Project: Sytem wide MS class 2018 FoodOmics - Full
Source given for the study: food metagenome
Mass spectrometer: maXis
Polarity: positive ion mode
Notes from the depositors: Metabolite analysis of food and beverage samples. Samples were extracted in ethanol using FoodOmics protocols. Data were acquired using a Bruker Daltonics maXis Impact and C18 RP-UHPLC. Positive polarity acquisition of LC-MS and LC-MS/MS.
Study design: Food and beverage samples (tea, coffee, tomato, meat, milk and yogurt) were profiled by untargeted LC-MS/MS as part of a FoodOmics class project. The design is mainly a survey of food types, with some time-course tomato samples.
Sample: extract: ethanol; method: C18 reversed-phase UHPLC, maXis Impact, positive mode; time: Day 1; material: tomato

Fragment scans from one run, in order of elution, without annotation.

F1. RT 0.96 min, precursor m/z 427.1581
weak (≤ 10 %): [150.0886 / 203.0539 / 218.9954 / 219.0155 / 237.0148 / 268.1631 / 345.1540 / 345.1837 / 425.1898]
medium (10–40 %): [265.1073 / 273.0261 / 424.1878]
strong (> 40 %): [427.1585]

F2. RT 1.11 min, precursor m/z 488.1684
weak (≤ 10 %): [130.0509 / 138.0633 / 145.0830 / 148.0467 / 152.0797 / 161.1080 / 162.0232 / 162.1126 / 233.0587 / 291.0657 / 308.0910]
medium (10–40 %): [119.0496 / 137.0594 / 151.0733 / 163.0389 / 165.0548 / 179.0461 / 181.0873]
strong (> 40 %): [144.0798 / 147.0436]

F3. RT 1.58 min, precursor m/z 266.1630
weak (≤ 10 %): [120.0797 / 129.1349 / 137.0600]
medium (10–40 %): [112.1131 / 165.0542 / 222.1117]
strong (> 40 %): [123.0446]

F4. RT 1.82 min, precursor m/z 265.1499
weak (≤ 10 %): [119.0854 / 123.0436 / 146.0331 / 178.0569]
medium (10–40 %): [117.0337 / 149.0597]
strong (> 40 %): [145.0284 / 177.0550]

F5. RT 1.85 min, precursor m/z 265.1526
weak (≤ 10 %): [134.0365 / 146.0309 / 178.0577]
medium (10–40 %): [117.0337 / 149.0601]
strong (> 40 %): [145.0283 / 177.0549]

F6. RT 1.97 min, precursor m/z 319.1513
weak (≤ 10 %): [132.0412 / 150.0525 / 151.0622 / 230.0904 / 232.0781 / 233.1381 / 260.1239 / 278.1311 / 285.1208 / 319.1512]
medium (10–40 %): [231.0774 / 259.1193 / 284.1115 / 302.1266]
strong (> 40 %): [277.1273]

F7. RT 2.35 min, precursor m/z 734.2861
weak (≤ 10 %): [376.1616 / 382.1198 / 397.0813]
medium (10–40 %): [137.0591 / 179.0711 / 197.0821]
strong (> 40 %): [381.1156]

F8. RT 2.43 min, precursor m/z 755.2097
weak (≤ 10 %): [129.0538 / 355.0988 / 377.1059 / 382.1180 / 755.2059]
medium (10–40 %): [271.0459 / 381.1169 / 398.0836 / 400.0919 / 415.0897]
strong (> 40 %): [397.0809 / 399.0900]

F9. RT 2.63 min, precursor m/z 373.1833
weak (≤ 10 %): [112.1116 / 129.0537 / 211.1318]
medium (10–40 %): [203.0504]
strong (> 40 %): [373.1823]

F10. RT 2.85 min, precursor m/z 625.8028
weak (≤ 10 %): [357.1784 / 477.9882 / 498.3069 / 540.0060 / 541.0082 / 559.0194]
medium (10–40 %): [624.0331]
strong (> 40 %): [622.0285 / 623.0321]

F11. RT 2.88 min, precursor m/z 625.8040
weak (≤ 10 %): [373.1825 / 379.0998 / 540.0064 / 541.0101 / 558.0181 / 559.0256]
medium (10–40 %): [624.0344]
strong (> 40 %): [622.0282 / 623.0319]

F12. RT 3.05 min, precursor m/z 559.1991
weak (≤ 10 %): [309.0970 / 331.1624 / 337.0833 / 347.0923 / 390.1105 / 433.1021 / 515.1652]
medium (10–40 %): [153.0179 / 273.0762 / 389.1072 / 471.1429 / 514.1607]
strong (> 40 %): [513.1586 / 557.1478 / 559.2001]

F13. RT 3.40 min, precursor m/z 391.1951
weak (≤ 10 %): [120.0806 / 129.1051 / 143.0688 / 188.0699 / 230.1423]
medium (10–40 %): [229.1395]
strong (> 40 %): [391.1939]

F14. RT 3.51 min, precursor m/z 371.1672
weak (≤ 10 %): [110.9755 / 127.0358 / 136.0759 / 185.0434 / 211.0919 / 227.0506 / 242.1220 / 327.0727]
medium (10–40 %): [271.0412]
strong (> 40 %): [371.1683]

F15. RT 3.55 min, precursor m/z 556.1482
weak (≤ 10 %): [154.0206 / 158.0270 / 273.0741 / 512.1788]
medium (10–40 %): [146.0261 / 188.0363 / 248.0570 / 266.0695 / 469.1680 / 511.1770]
strong (> 40 %): [153.0179]

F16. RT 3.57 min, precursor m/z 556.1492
weak (≤ 10 %): [136.0711 / 147.0295 / 147.1173 / 148.0216 / 154.0207 / 183.1488 / 197.1267 / 211.1411 / 230.0432 / 266.0657 / 273.0735 / 307.1124 / 325.1500 / 470.1694 / 513.1863]
medium (10–40 %): [146.0269 / 188.0346 / 248.0586 / 469.1685 / 512.1833]
strong (> 40 %): [153.0173 / 511.1775]

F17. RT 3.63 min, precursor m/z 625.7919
weak (≤ 10 %): [457.2057 / 457.7072 / 477.9892 / 536.2604 / 540.0038 / 541.0084 / 558.0129 / 625.7916]
medium (10–40 %): [535.7598 / 624.0330]
strong (> 40 %): [622.0270 / 623.0297]

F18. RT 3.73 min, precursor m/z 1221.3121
weak (≤ 10 %): [1210.5830]
medium (10–40 %): [304.0527 / 465.1021]
strong (> 40 %): [303.0498]

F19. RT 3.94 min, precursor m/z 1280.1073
weak (≤ 10 %): [1212.5873 / 1273.6113]
medium (10–40 %): [1210.5811 / 1211.5854 / 1272.6072]
strong (> 40 %): [1270.6018 / 1271.6055]

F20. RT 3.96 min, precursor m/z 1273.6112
weak (≤ 10 %): [1030.5171 / 1048.5275 / 1090.5378 / 1212.5865 / 1273.6102]
medium (10–40 %): [1210.5809 / 1211.5839]
strong (> 40 %): [1270.6018 / 1271.6050]

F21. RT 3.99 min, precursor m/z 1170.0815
weak (≤ 10 %): [145.0492 / 163.0594 / 255.2103 / 295.1025 / 325.1125 / 414.3359 / 415.3248 / 594.3989 / 1034.5371 / 1053.5541 / 1090.5427]
medium (10–40 %): [273.2206 / 432.3470 / 1033.5358 / 1052.5515]
strong (> 40 %): [1032.5349 / 1050.5458 / 1051.5493]

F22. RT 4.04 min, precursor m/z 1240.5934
weak (≤ 10 %): [295.1028 / 412.3190 / 472.3424 / 652.4041 / 1000.5084 / 1001.5123 / 1018.5138 / 1019.5247 / 1060.5229 / 1061.5352 / 1078.5325 / 1182.5759 / 1183.5861]
medium (10–40 %): [1180.5726 / 1181.5702]
strong (> 40 %): [1240.5923]

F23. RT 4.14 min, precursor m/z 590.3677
weak (≤ 10 %): [85.0292 / 127.0377 / 137.0770 / 145.1022 / 159.1169 / 179.0478 / 257.2265 / 308.0914 / 344.1518 / 436.2758 / 547.3597 / 575.3761]
medium (10–40 %): [138.0907 / 140.1064 / 147.1182 / 161.1311 / 177.0542 / 256.2141 / 273.2221 / 573.3594 / 574.3708 / 577.3876]
strong (> 40 %): [136.0752 / 255.2099 / 435.2738 / 572.3587 / 576.3907 / 588.3535 / 590.3674]

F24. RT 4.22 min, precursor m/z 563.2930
weak (≤ 10 %): [85.0300 / 97.0275 / 115.0399 / 121.0642 / 127.0371 / 133.0494 / 149.0960 / 161.1313 / 163.0582 / 253.1951 / 255.2101 / 273.2214 / 412.3225 / 456.1982 / 512.7422 / 518.2438 / 528.7701 / 536.7614 / 537.2660]
medium (10–40 %): [145.0490 / 430.3317 / 457.7062 / 490.3518 / 512.2411 / 527.2563 / 527.7605 / 536.2632 / 556.7685]
strong (> 40 %): [457.2057 / 526.7540 / 535.7610]

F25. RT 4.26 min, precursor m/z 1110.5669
weak (≤ 10 %): [145.0492 / 163.0597 / 255.2103 / 273.2203 / 474.3559 / 577.3929 / 1095.5676]
medium (10–40 %): [576.3881 / 636.4102 / 637.4133 / 1033.5377 / 1034.5397 / 1094.5626]
strong (> 40 %): [1032.5353 / 1092.5575 / 1093.5599]

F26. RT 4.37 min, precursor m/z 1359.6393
weak (≤ 10 %): [127.0383 / 133.0495 / 255.2105 / 259.0828 / 274.2256 / 296.1043 / 397.3099 / 400.3265 / 416.3249 / 419.3403 / 435.2733 / 457.1581 / 575.3547 / 581.3974 / 711.4292 / 742.4436]
medium (10–40 %): [145.0500 / 163.0593 / 273.2210 / 295.1009 / 325.1125 / 399.3252 / 413.3056 / 415.3200 / 418.3392 / 577.3705 / 580.3908 / 741.4394]
strong (> 40 %): [417.3355 / 579.3892]

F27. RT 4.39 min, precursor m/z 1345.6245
weak (≤ 10 %): [163.0599 / 295.1020 / 417.3317 / 578.3759]
medium (10–40 %): [416.3239 / 577.3729]
strong (> 40 %): [415.3205]

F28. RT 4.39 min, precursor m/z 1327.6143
weak (≤ 10 %): [145.0490 / 163.0598 / 181.1215 / 325.1124 / 397.3106 / 399.3261 / 418.3385 / 578.3766 / 580.3912 / 709.4131]
medium (10–40 %): [295.1020 / 416.3240 / 577.3732 / 579.3880]
strong (> 40 %): [415.3206 / 417.3352]

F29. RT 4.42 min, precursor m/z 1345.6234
weak (≤ 10 %): [163.0596 / 273.2216 / 325.1136 / 401.3403 / 418.3378 / 419.3498 / 578.3771 / 579.3865]
medium (10–40 %): [295.1002 / 416.3232 / 417.3340 / 577.3739]
strong (> 40 %): [415.3199]

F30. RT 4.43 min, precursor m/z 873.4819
weak (≤ 10 %): [125.0968 / 145.0493 / 169.1224 / 216.1826 / 233.1900 / 255.2105 / 273.2221 / 381.3151 / 397.3107 / 399.3251 / 411.2888 / 418.3388 / 561.3802 / 562.3768 / 578.3782 / 581.3947 / 870.4799 / 871.4817]
medium (10–40 %): [215.1789 / 417.3371 / 577.3724 / 580.3906]
strong (> 40 %): [579.3882]

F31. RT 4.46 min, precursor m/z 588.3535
weak (≤ 10 %): [145.0490 / 159.1151 / 160.0754 / 253.1943 / 436.2767 / 546.3777 / 571.3600 / 575.3732]
medium (10–40 %): [147.1159 / 161.1314 / 256.2137 / 273.2212 / 588.3516]
strong (> 40 %): [140.1068 / 255.2103 / 435.2744 / 574.3734]

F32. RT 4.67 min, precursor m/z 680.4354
weak (≤ 10 %): [117.0355 / 135.0432 / 135.0804 / 145.0290 / 256.2187 / 435.2684 / 515.2790 / 574.3735 / 605.3712 / 606.3747 / 634.3975]
medium (10–40 %): [164.0413 / 255.2092]
strong (> 40 %): [163.0388]

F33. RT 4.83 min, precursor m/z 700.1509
weak (≤ 10 %): [147.0427 / 311.0235 / 348.0458 / 366.0578 / 583.0919 / 601.1008]
medium (10–40 %): [153.0162 / 274.0786 / 329.0336 / 347.0418 / 365.0526]
strong (> 40 %): [273.0753]

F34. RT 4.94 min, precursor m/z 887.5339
weak (≤ 10 %): [145.0419 / 212.1408 / 237.1328 / 350.2167 / 515.3045 / 532.3242 / 609.3712]
strong (> 40 %): [887.5322]

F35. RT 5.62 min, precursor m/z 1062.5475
weak (≤ 10 %): [161.1334 / 163.0607 / 435.2753 / 446.3553 / 607.4039]
medium (10–40 %): [255.2102 / 274.2260 / 445.3512 / 606.3994]
strong (> 40 %): [273.2219 / 444.3472]

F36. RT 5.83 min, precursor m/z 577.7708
weak (≤ 10 %): [224.1310 / 514.3535]
strong (> 40 %): [577.7732]

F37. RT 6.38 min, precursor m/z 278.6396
weak (≤ 10 %): [98.9833 / 110.9766 / 118.9193 / 128.9861 / 139.0301 / 149.0109 / 245.1066]
medium (10–40 %): [86.0982 / 104.1069 / 112.9913 / 131.0044 / 136.9308 / 154.9420 / 162.9453 / 166.0618 / 172.9533 / 180.9586 / 181.0263 / 185.0750 / 190.9626 / 198.9667 / 216.9800 / 240.0986]
strong (> 40 %): [124.9991 / 184.0737]

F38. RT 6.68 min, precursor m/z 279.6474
weak (≤ 10 %): [91.0536 / 105.0710 / 128.9872 / 131.0040 / 149.0114 / 163.0173 / 190.9650 / 203.0599 / 210.9645 / 214.9613 / 241.1034 / 257.1050]
medium (10–40 %): [86.0975 / 98.9835 / 104.1071 / 112.9910 / 118.9216 / 136.9296 / 154.9411 / 162.9459 / 166.0631 / 172.9501 / 180.9561 / 181.0261 / 185.0754 / 198.9673 / 216.9786 / 240.0997]
strong (> 40 %): [124.9994 / 184.0730]

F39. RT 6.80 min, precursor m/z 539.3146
weak (≤ 10 %): [86.0979]
medium (10–40 %): [104.1073 / 146.9811 / 337.2735 / 484.2486 / 537.3048]
strong (> 40 %): [483.2482]

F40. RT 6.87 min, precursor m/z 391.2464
weak (≤ 10 %): [356.1891]
medium (10–40 %): [355.1887]
strong (> 40 %): [391.2473]
